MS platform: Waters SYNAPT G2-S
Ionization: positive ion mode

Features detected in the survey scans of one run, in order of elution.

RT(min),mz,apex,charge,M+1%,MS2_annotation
10.35,741.1897,2.2e4,1,41,
10.35,677.1225,2.1e4,1,37,
10.35,647.1120,1.4e4,1,32,
10.35,316.1741,1.2e4,-,-,
10.35,729.1891,1.1e4,1,42,
10.35,839.1535,1.0e4,1,45,
10.35,549.1487,9.1e3,-,-,
10.35,823.2669,8.2e3,1,46,
10.35,485.0817,6.8e3,-,-,
10.35,567.1592,6.7e3,-,-,
10.42,130.0500,5.0e4,1,6,
10.42,422.1036,2.6e4,-,-,
10.42,168.0766,1.8e4,-,-,
10.48,236.0790,3.1e5,-,-,
10.48,385.1267,2.3e5,-,-,C14H21N6O5S+
10.48,136.0618,9.1e4,1,7,
10.48,229.1540,5.1e4,1,14,
10.48,238.0772,2.1e4,-,-,
10.48,360.2022,2.0e4,-,-,
10.48,622.1597,1.1e4,1,20,
10.48,186.1056,7.4e3,-,-,
10.48,429.0831,6.9e3,-,-,
10.56,588.1870,1.1e5,-,-,
10.56,203.1384,2.1e4,-,-,
10.56,104.1071,9.5e3,-,-,
10.56,296.0643,7.8e3,-,-,
10.56,610.1799,6.7e3,-,-,
10.62,161.0919,1.9e5,-,-,
10.62,146.1175,1.8e5,-,-,
10.62,248.1120,7.7e4,-,-,
10.62,110.0715,5.5e4,-,-,
10.62,366.0456,3.4e4,-,-,
10.62,273.1068,3.1e4,-,-,
10.62,156.0765,2.8e4,1,8,
10.62,350.0733,2.3e4,-,-,
10.62,787.2013,1.8e4,-,-,
10.62,302.1583,9.3e3,-,-,
10.62,770.1746,7.8e3,-,-,
10.70,332.1689,1.1e5,1,16,
10.70,347.0833,1.7e4,-,-,
